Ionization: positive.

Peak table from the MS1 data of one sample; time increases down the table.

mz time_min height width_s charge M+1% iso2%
256.271 15.30 4.7e1 3 - - -
554.181 15.31 8.8e1 5 - - -
760.581 15.31 4.3e1 7 - - -
489.423 15.31 1.2e2 11 - - -
647.628 15.31 8.7e1 18 - - -
569.595 15.31 7.5e1 3 - - -
400.401 15.31 5.5e1 5 - - -
373.107 15.31 5.5e1 5 - - -
641.568 15.31 5.2e1 3 - - -
519.148 15.31 4.3e1 6 - - -
539.541 15.32 1.7e2 5 - - -
442.438 15.32 1.3e2 4 - - -
434.378 15.32 1.0e2 27 - - -
746.570 15.32 7.8e1 26 - - -
366.326 15.32 7.1e1 7 - - -
414.407 15.32 5.9e1 4 - - -
371.108 15.33 1.7e2 7 - - -
540.451 15.33 1.2e2 21 - - -
459.368 15.33 7.8e1 3 - - -
690.684 15.33 7.4e1 13 - - -
500.520 15.33 7.3e1 17 - - -
472.398 15.33 6.5e1 13 - - -
555.183 15.33 6.1e1 5 - - -
363.289 15.33 5.8e1 9 - - -
629.486 15.33 4.8e1 4 - - -
642.584 15.34 1.4e2 6 - - -
650.656 15.34 1.4e2 4 - - -
541.447 15.34 9.0e1 11 - - -
401.296 15.34 7.5e1 13 - - -
113.971 15.34 7.3e1 45 - - -
494.820 15.34 5.6e1 16 - - -
687.658 15.34 5.3e1 8 - - -
531.472 15.35 1.9e2 27 - - -
565.552 15.35 1.7e2 29 - - -
503.437 15.35 1.2e2 7 - - -
635.625 15.35 1.2e2 15 - - -
555.577 15.35 9.2e1 5 - - -
409.361 15.35 8.7e1 16 - - -
380.335 15.35 7.5e1 27 - - -
672.649 15.35 7.5e1 4 - - -
394.346 15.35 6.4e1 3 - - -
158.969 15.35 6.1e1 6 - - -
351.274 15.35 5.9e1 6 - - -
101.014 15.35 5.6e1 40 - - -
286.914 15.35 5.4e1 7 - - -
773.538 15.35 4.7e1 8 - - -
708.623 15.35 4.6e1 4 - - -
453.427 15.36 1.4e2 5 - - -
615.534 15.36 1.3e2 6 - - -
498.403 15.36 1.1e2 28 - - -
633.618 15.36 1.0e2 22 - - -
569.583 15.36 8.5e1 2 - - -
441.427 15.36 8.3e1 6 - - -
472.493 15.36 8.2e1 4 - - -
420.365 15.36 8.1e1 11 - - -
583.488 15.36 7.1e1 7 - - -
384.359 15.36 5.9e1 5 - - -
624.639 15.36 1.5e2 9 - - -
422.376 15.36 1.5e2 18 - - -
437.381 15.36 1.2e2 5 - - -
768.566 15.36 1.1e2 15 1 64 -
439.400 15.36 1.0e2 4 - - -
661.652 15.36 8.5e1 4 - - -
427.399 15.36 8.3e1 8 - - -
569.485 15.36 7.1e1 2 - - -
627.563 15.36 6.8e1 13 - - -
675.662 15.36 6.1e1 11 - - -
444.356 15.36 5.0e1 4 - - -
545.489 15.37 1.7e2 26 - - -
491.445 15.37 1.5e2 37 - - -
609.604 15.37 1.3e2 5 - - -
447.368 15.37 1.1e2 13 - - -
617.576 15.37 1.1e2 6 - - -
425.381 15.37 9.9e1 5 - - -
428.425 15.37 9.3e1 14 - - -
698.642 15.37 8.9e1 7 - - -
665.666 15.37 6.6e1 4 - - -
241.892 15.37 5.7e1 33 - - -
383.348 15.37 5.7e1 5 - - -
413.390 15.37 5.1e1 5 - - -
790.594 15.37 5.0e1 6 - - -
463.405 15.38 1.5e2 39 - - -
589.539 15.38 1.4e2 4 - - -
603.566 15.38 1.2e2 21 - - -
555.466 15.38 9.0e1 9 - - -
485.393 15.38 8.2e1 4 - - -
458.476 15.38 6.2e1 13 - - -
716.550 15.38 5.7e1 10 - - -
685.650 15.38 4.4e1 4 - - -
375.281 15.38 4.3e1 7 - - -
141.001 15.39 1.7e2 37 - - -
593.578 15.39 1.6e2 5 - - -
455.442 15.39 1.4e2 8 - - -
638.645 15.39 1.4e2 5 - - -
573.519 15.39 1.4e2 7 - - -
529.447 15.39 1.4e2 17 - - -
448.396 15.39 1.2e2 7 - - -
515.435 15.39 1.1e2 5 - - -
433.363 15.39 9.4e1 4 - - -
684.620 15.39 9.0e1 7 - - -
